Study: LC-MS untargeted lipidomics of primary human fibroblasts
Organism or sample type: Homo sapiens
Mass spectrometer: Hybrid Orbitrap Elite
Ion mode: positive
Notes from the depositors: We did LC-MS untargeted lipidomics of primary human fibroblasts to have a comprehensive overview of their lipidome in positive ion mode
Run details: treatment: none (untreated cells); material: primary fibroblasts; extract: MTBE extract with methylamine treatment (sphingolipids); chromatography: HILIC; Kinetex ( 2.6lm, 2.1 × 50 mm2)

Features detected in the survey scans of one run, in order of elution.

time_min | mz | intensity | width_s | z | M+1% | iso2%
5.64 | 288.084 | 3.1e4 | 29 | - | - | -
5.64 | 224.128 | 1.3e4 | 39 | - | - | -
5.64 | 801.684 | 1.0e4 | 7 | - | - | -
5.64 | 428.337 | 7.1e3 | 15 | - | - | -
5.64 | 393.291 | 5.6e3 | 4 | - | - | -
5.64 | 224.186 | 5.3e3 | 23 | - | - | -
5.64 | 458.347 | 5.0e3 | 19 | - | - | -
5.64 | 440.358 | 5.0e3 | 5 | - | - | -
5.64 | 358.295 | 4.9e3 | 10 | - | - | -
5.66 | 841.716 | 1.2e4 | 6 | 1 | 62 | -
5.66 | 829.714 | 9.5e3 | 5 | - | - | -
5.66 | 371.290 | 6.3e3 | 18 | - | - | -
5.66 | 313.237 | 5.9e3 | 59 | - | - | -
5.66 | 236.165 | 5.5e3 | 7 | - | - | -
5.66 | 372.311 | 5.4e3 | 17 | - | - | -
5.66 | 290.269 | 5.0e3 | 7 | - | - | -
5.66 | 444.379 | 4.7e3 | 7 | - | - | -
5.66 | 417.377 | 3.7e3 | 7 | - | - | -
5.67 | 218.071 | 7.8e3 | 23 | - | - | -
5.67 | 244.206 | 6.7e3 | 13 | - | - | -
5.67 | 325.220 | 5.3e3 | 16 | - | - | -
5.67 | 221.074 | 5.3e3 | 8 | - | - | -
5.67 | 205.086 | 5.3e3 | 18 | - | - | -
5.67 | 664.624 | 4.8e3 | 17 | - | - | -
5.67 | 237.185 | 2.4e3 | 7 | - | - | -
5.68 | 827.700 | 2.0e4 | 5 | 1 | 46 | -
5.68 | 681.484 | 7.3e3 | 4 | - | - | -
5.68 | 235.154 | 6.0e3 | 14 | - | - | -
5.68 | 271.917 | 5.7e3 | 30 | - | - | -
5.68 | 304.300 | 5.7e3 | 10 | - | - | -
5.68 | 341.269 | 3.3e3 | 9 | - | - | -
5.70 | 835.667 | 1.0e4 | 7 | 1 | 54 | -
5.70 | 252.997 | 6.6e3 | 17 | - | - | -
5.70 | 209.201 | 6.6e3 | 21 | - | - | -
5.70 | 262.074 | 5.6e3 | 10 | - | - | -
5.71 | 311.129 | 1.3e4 | 3 | - | - | -
5.71 | 416.233 | 8.0e3 | 12 | - | - | -
5.71 | 511.829 | 5.5e3 | 8 | - | - | -
5.71 | 223.169 | 5.2e3 | 6 | - | - | -
5.72 | 354.249 | 8.2e3 | 19 | - | - | -
5.72 | 277.144 | 6.7e3 | 16 | - | - | -
5.72 | 354.285 | 5.7e3 | 7 | - | - | -
5.72 | 235.000 | 5.6e3 | 12 | - | - | -
5.72 | 300.217 | 5.3e3 | 8 | - | - | -
5.72 | 409.248 | 3.3e3 | 5 | - | - | -
5.74 | 809.653 | 1.0e4 | 7 | - | - | -
5.74 | 405.263 | 9.6e3 | 23 | - | - | -
5.74 | 248.237 | 6.5e3 | 49 | - | - | -
5.74 | 280.212 | 5.7e3 | 11 | - | - | -
5.74 | 212.939 | 5.2e3 | 12 | - | - | -
5.74 | 723.513 | 5.2e3 | 11 | - | - | -
5.75 | 638.608 | 1.5e4 | 56 | - | - | -
5.75 | 797.653 | 1.0e4 | 5 | - | - | -
5.75 | 477.368 | 8.0e3 | 18 | - | - | -
5.75 | 437.345 | 6.4e3 | 14 | - | - | -
5.75 | 326.378 | 6.3e3 | 13 | - | - | -
5.77 | 733.622 | 1.7e4 | 4 | - | - | -
5.77 | 322.259 | 8.1e3 | 23 | - | - | -
5.77 | 657.404 | 6.9e3 | 7 | - | - | -
5.77 | 600.468 | 5.3e3 | 19 | - | - | -
5.77 | 313.882 | 3.9e3 | 10 | - | - | -
5.77 | 289.085 | 3.4e3 | 8 | - | - | -
5.78 | 469.363 | 6.0e3 | 7 | - | - | -
5.78 | 526.410 | 5.2e3 | 9 | - | - | -
5.78 | 513.836 | 4.1e3 | 21 | - | - | -
5.79 | 283.098 | 1.7e4 | 5 | - | - | -
5.79 | 401.066 | 1.2e4 | 21 | - | - | -
5.79 | 773.653 | 1.1e4 | 6 | - | - | -
5.79 | 347.183 | 5.9e3 | 7 | - | - | -
5.79 | 430.352 | 5.8e3 | 18 | - | - | -
5.79 | 494.812 | 5.8e3 | 7 | - | - | -
5.79 | 262.253 | 5.5e3 | 16 | - | - | -
5.79 | 783.637 | 5.5e3 | 7 | - | - | -
5.79 | 520.332 | 4.2e3 | 12 | - | - | -
5.81 | 719.606 | 1.5e4 | 7 | 1 | 73 | -
5.81 | 312.238 | 7.5e3 | 10 | - | - | -
5.81 | 482.405 | 5.7e3 | 7 | - | - | -
5.81 | 299.222 | 3.4e3 | 7 | - | - | -
5.82 | 338.150 | 1.2e4 | 20 | - | - | -
5.82 | 344.035 | 6.3e3 | 16 | - | - | -
5.82 | 332.213 | 6.2e3 | 9 | - | - | -
5.82 | 303.178 | 5.6e3 | 10 | - | - | -
5.82 | 368.243 | 5.3e3 | 10 | - | - | -
5.82 | 300.217 | 4.1e3 | 4 | - | - | -
5.83 | 759.638 | 2.6e4 | 6 | 1 | 46 | -
5.83 | 300.897 | 1.0e4 | 8 | - | - | -
5.83 | 450.321 | 5.5e3 | 11 | - | - | -
5.83 | 330.264 | 5.0e3 | 25 | - | - | -
5.83 | 262.921 | 4.4e3 | 7 | - | - | -
5.85 | 311.129 | 1.3e4 | 10 | - | - | -
5.85 | 325.220 | 6.4e3 | 7 | - | - | -
5.85 | 757.621 | 6.0e3 | 4 | - | - | -
5.85 | 210.170 | 4.6e3 | 9 | - | - | -
5.85 | 291.217 | 4.4e3 | 6 | - | - | -
5.86 | 236.939 | 1.1e4 | 40 | - | - | -
5.86 | 492.404 | 6.7e3 | 9 | - | - | -
5.86 | 750.559 | 5.7e3 | 12 | - | - | -
5.86 | 224.186 | 5.3e3 | 5 | - | - | -
5.86 | 393.291 | 4.8e3 | 9 | - | - | -
5.86 | 376.060 | 4.6e3 | 6 | - | - | -
5.86 | 252.181 | 4.4e3 | 9 | - | - | -
5.88 | 284.961 | 1.3e4 | 6 | - | - | -
5.88 | 277.201 | 9.5e3 | 32 | - | - | -
5.88 | 388.254 | 8.6e3 | 69 | - | - | -
5.88 | 745.622 | 6.4e3 | 5 | - | - | -
5.88 | 332.999 | 6.3e3 | 14 | - | - | -
5.88 | 268.139 | 5.7e3 | 5 | - | - | -
5.88 | 299.258 | 5.6e3 | 6 | - | - | -
5.88 | 408.368 | 5.1e3 | 17 | - | - | -
5.88 | 386.327 | 4.8e3 | 15 | - | - | -
5.89 | 372.066 | 1.3e4 | 27 | - | - | -
5.89 | 556.442 | 6.9e3 | 19 | - | - | -
5.89 | 723.514 | 5.8e3 | 8 | - | - | -
5.89 | 364.342 | 5.0e3 | 18 | - | - | -
5.89 | 215.127 | 3.8e3 | 9 | - | - | -
5.90 | 399.347 | 2.1e4 | 8 | 1 | 26 | -
5.90 | 217.107 | 1.5e4 | 31 | - | - | -
5.90 | 372.347 | 8.1e3 | 7 | - | - | -
5.90 | 222.113 | 7.3e3 | 17 | - | - | -
5.90 | 290.916 | 7.2e3 | 15 | - | - | -
5.90 | 363.172 | 5.6e3 | 39 | - | - | -
5.90 | 250.973 | 5.0e3 | 14 | - | - | -
5.90 | 485.358 | 4.1e3 | 8 | - | - | -
5.92 | 341.924 | 7.4e3 | 41 | - | - | -
5.92 | 340.212 | 6.3e3 | 32 | - | - | -
5.92 | 458.347 | 5.5e3 | 15 | - | - | -
5.93 | 677.559 | 1.0e4 | 4 | - | - | -
5.93 | 610.577 | 8.0e3 | 26 | - | - | -
5.93 | 270.279 | 6.5e3 | 14 | - | - | -
5.93 | 225.196 | 5.6e3 | 7 | - | - | -
5.93 | 282.279 | 5.0e3 | 12 | - | - | -
5.93 | 327.253 | 4.8e3 | 6 | - | - | -
5.93 | 528.389 | 4.6e3 | 5 | - | - | -
5.93 | 266.233 | 4.3e3 | 5 | - | - | -
5.93 | 244.191 | 4.2e3 | 7 | - | - | -
5.94 | 729.591 | 2.2e4 | 7 | 1 | 54 | -
5.94 | 387.058 | 9.9e3 | 17 | - | - | -
5.94 | 450.358 | 8.5e3 | 25 | - | - | -
5.94 | 476.306 | 5.4e3 | 4 | - | - | -
5.94 | 440.358 | 5.0e3 | 12 | - | - | -
5.96 | 289.274 | 1.2e4 | 14 | - | - | -
5.96 | 301.060 | 5.9e3 | 13 | - | - | -
5.96 | 259.152 | 5.7e3 | 16 | - | - | -
5.96 | 544.384 | 4.6e3 | 8 | - | - | -
5.97 | 231.067 | 1.9e4 | 3 | - | - | -
5.97 | 210.185 | 8.0e3 | 25 | - | - | -
5.97 | 312.920 | 6.7e3 | 7 | - | - | -
5.97 | 416.301 | 5.4e3 | 21 | - | - | -
5.97 | 478.353 | 4.3e3 | 9 | - | - | -
5.97 | 227.128 | 4.3e3 | 14 | - | - | -
5.97 | 281.211 | 4.1e3 | 5 | - | - | -
5.98 | 494.812 | 7.9e3 | 7 | - | - | -
5.98 | 215.080 | 7.0e3 | 21 | - | - | -
5.98 | 300.202 | 6.6e3 | 25 | - | - | -
5.98 | 533.842 | 6.5e3 | 6 | - | - | -
5.98 | 202.180 | 5.6e3 | 11 | - | - | -
5.98 | 685.203 | 5.5e3 | 16 | - | - | -
5.98 | 498.379 | 4.9e3 | 12 | - | - | -
5.98 | 442.400 | 4.5e3 | 3 | - | - | -
5.98 | 252.217 | 4.3e3 | 11 | - | - | -
6.00 | 455.348 | 7.2e3 | 7 | - | - | -
6.00 | 679.417 | 7.0e3 | 5 | - | - | -
6.00 | 664.624 | 6.8e3 | 10 | - | - | -
6.00 | 471.343 | 5.1e3 | 8 | - | - | -
6.00 | 484.363 | 4.8e3 | 5 | - | - | -
6.00 | 230.175 | 3.8e3 | 13 | - | - | -
6.00 | 213.149 | 3.4e3 | 9 | - | - | -
6.01 | 262.074 | 5.9e3 | 7 | - | - | -
6.01 | 907.260 | 5.1e3 | 21 | - | - | -
6.01 | 300.217 | 4.3e3 | 6 | - | - | -
6.03 | 725.557 | 1.7e4 | 5 | 1 | 53 | -
6.03 | 252.997 | 7.1e3 | 11 | - | - | -
6.03 | 372.311 | 6.6e3 | 19 | - | - | -
6.03 | 636.592 | 6.2e3 | 15 | - | - | -
6.03 | 286.238 | 5.4e3 | 4 | - | - | -
6.03 | 284.207 | 5.2e3 | 13 | - | - | -
6.03 | 268.139 | 4.3e3 | 7 | - | - | -
6.04 | 212.118 | 8.1e3 | 38 | - | - | -
6.04 | 533.341 | 7.5e3 | 8 | - | - | -
6.04 | 414.321 | 7.1e3 | 25 | - | - | -
6.04 | 221.074 | 6.6e3 | 6 | - | - | -
6.04 | 228.232 | 4.3e3 | 13 | - | - | -
6.04 | 556.421 | 3.9e3 | 11 | - | - | -
6.05 | 299.889 | 8.5e3 | 20 | - | - | -
6.05 | 452.394 | 6.7e3 | 16 | - | - | -
6.05 | 482.405 | 5.1e3 | 8 | - | - | -
6.05 | 250.217 | 4.1e3 | 6 | - | - | -
6.07 | 324.217 | 2.0e4 | 51 | - | - | -
6.07 | 468.389 | 8.8e3 | 13 | - | - | -
6.07 | 396.314 | 8.7e3 | 36 | - | - | -
6.07 | 312.238 | 6.1e3 | 14 | - | - | -
6.08 | 449.337 | 1.3e4 | 20 | - | - | -
6.08 | 420.319 | 7.4e3 | 34 | - | - | -
6.08 | 430.316 | 7.3e3 | 7 | - | - | -
6.08 | 537.535 | 6.3e3 | 18 | - | - | -
6.08 | 213.124 | 4.1e3 | 14 | - | - | -
6.08 | 253.216 | 4.1e3 | 5 | - | - | -
6.08 | 266.233 | 3.7e3 | 7 | - | - | -
6.09 | 405.263 | 8.7e3 | 24 | - | - | -
6.09 | 308.280 | 7.4e3 | 15 | - | - | -
6.09 | 332.213 | 6.5e3 | 5 | - | - | -
6.09 | 356.192 | 6.4e3 | 45 | - | - | -
6.09 | 297.243 | 5.0e3 | 16 | - | - | -
6.09 | 290.269 | 3.5e3 | 5 | - | - | -
6.09 | 227.164 | 3.2e3 | 10 | - | - | -
6.11 | 338.233 | 1.2e4 | 14 | - | - | -
6.11 | 400.378 | 1.2e4 | 37 | - | - | -
6.11 | 337.212 | 1.0e4 | 40 | - | - | -
6.11 | 269.211 | 8.6e3 | 12 | - | - | -
6.11 | 639.611 | 7.5e3 | 21 | - | - | -
6.11 | 282.279 | 5.8e3 | 15 | - | - | -
6.11 | 244.191 | 5.4e3 | 5 | - | - | -
6.11 | 223.169 | 3.7e3 | 4 | - | - | -
6.12 | 235.154 | 6.7e3 | 12 | - | - | -
6.12 | 262.253 | 6.3e3 | 8 | - | - | -
6.12 | 407.206 | 5.9e3 | 28 | - | - | -
6.12 | 325.220 | 5.5e3 | 9 | - | - | -
6.12 | 202.217 | 5.3e3 | 17 | - | - | -
6.12 | 353.252 | 5.1e3 | 12 | - | - | -
6.12 | 283.190 | 4.3e3 | 7 | - | - | -
6.14 | 394.259 | 4.8e3 | 8 | - | - | -
6.14 | 227.176 | 4.1e3 | 5 | - | - | -
6.15 | 202.180 | 6.7e3 | 8 | - | - | -
6.15 | 238.201 | 6.2e3 | 6 | - | - | -
6.15 | 328.082 | 4.8e3 | 6 | - | - | -
6.15 | 469.363 | 4.3e3 | 6 | - | - | -
6.16 | 344.035 | 5.1e3 | 12 | - | - | -
6.16 | 500.358 | 4.9e3 | 10 | - | - | -
6.16 | 486.342 | 4.3e3 | 10 | - | - | -
6.18 | 296.243 | 1.0e4 | 17 | - | - | -
6.18 | 300.217 | 4.6e3 | 7 | - | - | -
6.19 | 287.078 | 1.1e4 | 7 | - | - | -
6.19 | 476.307 | 6.5e3 | 5 | - | - | -
6.19 | 312.920 | 6.1e3 | 11 | - | - | -
6.19 | 234.134 | 5.4e3 | 7 | - | - | -
6.19 | 210.134 | 5.4e3 | 12 | - | - | -
6.19 | 719.570 | 4.5e3 | 3 | - | - | -
6.19 | 241.180 | 4.2e3 | 9 | - | - | -
6.20 | 536.165 | 9.7e3 | 45 | - | - | -
6.20 | 611.184 | 6.9e3 | 23 | - | - | -
6.20 | 555.353 | 5.8e3 | 11 | - | - | -
6.20 | 416.337 | 5.5e3 | 4 | - | - | -
6.20 | 346.032 | 5.1e3 | 5 | - | - | -
6.20 | 455.348 | 3.8e3 | 9 | - | - | -
6.22 | 408.245 | 2.0e4 | 5 | - | - | -
6.22 | 285.096 | 1.9e4 | 4 | - | - | -
6.22 | 389.251 | 1.7e4 | 8 | - | - | -
6.22 | 416.232 | 1.5e4 | 7 | - | - | -
6.22 | 338.150 | 1.4e4 | 19 | - | - | -
6.22 | 332.212 | 1.1e4 | 5 | - | - | -
6.22 | 400.071 | 1.1e4 | 4 | - | - | -
6.22 | 233.065 | 1.0e4 | 12 | - | - | -
6.22 | 244.206 | 8.5e3 | 3 | - | - | -
6.22 | 303.178 | 7.7e3 | 17 | - | - | -
6.22 | 396.332 | 7.1e3 | 14 | - | - | -
6.22 | 414.321 | 6.5e3 | 17 | - | - | -
6.22 | 463.316 | 6.5e3 | 9 | - | - | -
6.22 | 520.436 | 5.1e3 | 13 | - | - | -
6.22 | 664.624 | 4.7e3 | 5 | - | - | -
6.22 | 214.040 | 2.9e3 | 4 | - | - | -
6.23 | 536.407 | 1.0e4 | 3 | - | - | -
6.23 | 205.086 | 6.2e3 | 19 | - | - | -
6.23 | 400.350 | 4.9e3 | 6 | - | - | -
6.23 | 244.191 | 4.4e3 | 12 | - | - | -
6.23 | 333.000 | 4.4e3 | 7 | - | - | -
6.23 | 427.316 | 4.4e3 | 10 | - | - | -
6.23 | 363.253 | 4.2e3 | 3 | - | - | -
6.23 | 450.340 | 3.8e3 | 6 | - | - | -
6.25 | 309.937 | 1.2e4 | 17 | - | - | -
6.25 | 206.243 | 1.2e4 | 9 | - | - | -
6.25 | 228.196 | 9.4e3 | 8 | - | - | -
6.25 | 472.363 | 6.4e3 | 18 | - | - | -
6.25 | 222.113 | 6.4e3 | 16 | - | - | -
6.25 | 834.238 | 5.8e3 | 8 | - | - | -
6.25 | 218.072 | 5.1e3 | 14 | - | - | -
6.25 | 433.331 | 2.3e3 | 7 | - | - | -
6.26 | 701.430 | 5.2e3 | 10 | - | - | -
6.26 | 644.494 | 4.9e3 | 7 | - | - | -
6.26 | 482.405 | 4.9e3 | 11 | - | - | -
6.26 | 265.216 | 4.2e3 | 6 | - | - | -
6.26 | 281.196 | 4.0e3 | 9 | - | - | -
6.26 | 333.168 | 4.0e3 | 7 | - | - | -
6.26 | 228.232 | 3.8e3 | 11 | - | - | -
6.27 | 250.955 | 6.4e3 | 16 | - | - | -
6.27 | 1146.331 | 4.9e3 | 51 | - | - | -
6.27 | 441.331 | 4.6e3 | 7 | - | - | -
6.29 | 600.468 | 6.3e3 | 15 | - | - | -
6.29 | 570.457 | 5.3e3 | 15 | - | - | -
6.29 | 340.212 | 5.1e3 | 7 | - | - | -
6.29 | 723.513 | 5.0e3 | 9 | - | - | -
6.29 | 310.231 | 5.0e3 | 45 | - | - | -
6.29 | 398.363 | 4.3e3 | 10 | - | - | -
6.29 | 269.211 | 4.0e3 | 7 | - | - | -
6.30 | 250.217 | 7.4e3 | 8 | - | - | -
6.30 | 341.924 | 5.8e3 | 6 | - | - | -
6.31 | 295.212 | 9.4e3 | 12 | - | - | -
6.31 | 262.253 | 7.3e3 | 6 | - | - | -
6.31 | 309.063 | 6.2e3 | 14 | - | - | -
6.31 | 667.643 | 6.0e3 | 19 | - | - | -
6.33 | 215.080 | 7.7e3 | 10 | - | - | -
6.33 | 228.269 | 7.3e3 | 13 | - | - | -
6.33 | 224.186 | 6.8e3 | 14 | - | - | -
6.33 | 209.201 | 6.4e3 | 7 | - | - | -
6.33 | 681.483 | 6.2e3 | 24 | - | - | -
6.33 | 486.342 | 3.7e3 | 5 | - | - | -
6.34 | 408.245 | 1.3e4 | 6 | - | - | -
6.34 | 268.212 | 9.1e3 | 4 | - | - | -
6.34 | 329.194 | 8.0e3 | 7 | - | - | -
6.34 | 389.269 | 7.0e3 | 12 | - | - | -
6.34 | 283.175 | 7.0e3 | 20 | - | - | -
6.34 | 352.306 | 5.3e3 | 12 | - | - | -
6.34 | 300.217 | 4.2e3 | 9 | - | - | -
6.34 | 340.233 | 3.9e3 | 7 | - | - | -
6.34 | 686.200 | 3.1e3 | 9 | - | - | -
6.36 | 477.368 | 7.9e3 | 5 | - | - | -
6.36 | 322.259 | 6.6e3 | 14 | - | - | -
6.36 | 353.252 | 5.6e3 | 6 | - | - | -
6.36 | 346.032 | 5.5e3 | 12 | - | - | -
6.36 | 290.916 | 5.3e3 | 8 | - | - | -
6.36 | 266.233 | 4.9e3 | 8 | - | - | -
6.37 | 249.206 | 8.5e3 | 19 | - | - | -
6.37 | 386.327 | 6.6e3 | 14 | - | - | -
6.37 | 422.241 | 6.3e3 | 5 | - | - | -
6.38 | 272.186 | 7.0e3 | 30 | - | - | -
6.38 | 512.394 | 5.6e3 | 4 | - | - | -
6.38 | 636.592 | 5.5e3 | 16 | - | - | -
6.38 | 252.181 | 4.9e3 | 9 | - | - | -
6.38 | 349.002 | 4.8e3 | 13 | - | - | -
6.38 | 834.239 | 4.5e3 | 13 | - | - | -
6.38 | 234.134 | 4.4e3 | 8 | - | - | -
6.40 | 324.274 | 7.7e3 | 11 | - | - | -
6.40 | 312.238 | 6.9e3 | 12 | - | - | -
6.40 | 427.378 | 5.5e3 | 11 | - | - | -
6.40 | 338.254 | 4.0e3 | 11 | - | - | -
6.41 | 344.228 | 9.0e3 | 40 | - | - | -
6.41 | 484.384 | 5.5e3 | 18 | - | - | -
6.41 | 374.290 | 4.6e3 | 13 | - | - | -
6.41 | 202.180 | 4.3e3 | 8 | - | - | -
6.42 | 328.892 | 1.3e4 | 32 | - | - | -
6.42 | 300.897 | 6.3e3 | 18 | - | - | -
6.42 | 252.997 | 6.1e3 | 21 | - | - | -
6.42 | 723.513 | 5.7e3 | 7 | - | - | -
6.42 | 213.124 | 4.8e3 | 11 | - | - | -
6.42 | 295.154 | 4.6e3 | 8 | - | - | -
6.42 | 472.363 | 4.6e3 | 14 | - | - | -
6.42 | 286.921 | 4.4e3 | 7 | - | - | -
6.42 | 441.332 | 4.4e3 | 8 | - | - | -
6.42 | 430.352 | 4.3e3 | 16 | - | - | -
6.44 | 311.129 | 1.7e4 | 5 | - | - | -
6.44 | 363.293 | 1.3e4 | 11 | - | - | -
6.44 | 308.280 | 5.4e3 | 7 | - | - | -
6.44 | 214.040 | 4.9e3 | 10 | - | - | -
6.45 | 231.067 | 2.2e4 | 4 | - | - | -
6.45 | 283.098 | 2.2e4 | 12 | - | - | -
6.45 | 401.066 | 1.7e4 | 4 | - | - | -
6.45 | 347.183 | 1.2e4 | 12 | - | - | -
6.45 | 326.378 | 9.4e3 | 19 | - | - | -
6.45 | 432.280 | 7.4e3 | 65 | - | - | -
6.45 | 254.196 | 5.6e3 | 23 | - | - | -
6.45 | 267.196 | 4.7e3 | 12 | - | - | -
6.45 | 218.071 | 4.3e3 | 16 | - | - | -
6.47 | 317.193 | 2.1e4 | 4 | - | - | -
6.47 | 373.220 | 1.8e4 | 6 | - | - | -
6.47 | 256.300 | 1.3e4 | 36 | - | - | -
6.47 | 315.178 | 8.4e3 | 24 | - | - | -
6.47 | 312.920 | 8.3e3 | 26 | - | - | -
6.47 | 306.135 | 8.3e3 | 21 | - | - | -
6.47 | 360.170 | 8.3e3 | 28 | - | - | -
6.47 | 313.127 | 7.7e3 | 30 | - | - | -
6.47 | 349.003 | 6.8e3 | 11 | - | - | -
6.47 | 223.989 | 6.3e3 | 13 | - | - | -
6.47 | 300.202 | 6.2e3 | 7 | - | - | -
6.47 | 282.279 | 6.1e3 | 7 | - | - | -
6.47 | 488.306 | 5.7e3 | 7 | - | - | -
6.47 | 408.368 | 5.4e3 | 8 | - | - | -
6.47 | 375.235 | 4.6e3 | 5 | - | - | -
6.47 | 520.332 | 4.1e3 | 3 | - | - | -
6.48 | 494.360 | 2.7e4 | 6 | 1 | 28 | -
6.48 | 400.378 | 1.2e4 | 29 | - | - | -
6.48 | 344.035 | 6.1e3 | 16 | - | - | -
6.48 | 282.228 | 5.2e3 | 11 | - | - | -
6.48 | 301.060 | 4.5e3 | 7 | - | - | -
6.48 | 227.164 | 4.3e3 | 12 | - | - | -
6.48 | 289.085 | 2.2e3 | 8 | - | - | -
6.49 | 416.337 | 7.3e3 | 9 | - | - | -
6.49 | 496.421 | 5.8e3 | 14 | - | - | -
6.49 | 244.206 | 5.8e3 | 9 | - | - | -
6.49 | 313.237 | 4.3e3 | 8 | - | - | -
6.51 | 206.242 | 1.3e4 | 41 | - | - | -
6.51 | 476.306 | 7.3e3 | 8 | - | - | -
6.51 | 685.203 | 7.2e3 | 12 | - | - | -
6.51 | 450.358 | 7.2e3 | 17 | - | - | -
6.51 | 664.624 | 6.4e3 | 27 | - | - | -
6.51 | 262.074 | 5.3e3 | 20 | - | - | -
6.51 | 613.555 | 4.4e3 | 17 | - | - | -
6.51 | 513.836 | 4.2e3 | 13 | - | - | -
6.51 | 232.170 | 3.7e3 | 4 | - | - | -
6.51 | 299.183 | 3.3e3 | 7 | - | - | -
6.52 | 206.243 | 1.1e4 | 12 | - | - | -
6.52 | 312.165 | 7.4e3 | 17 | - | - | -
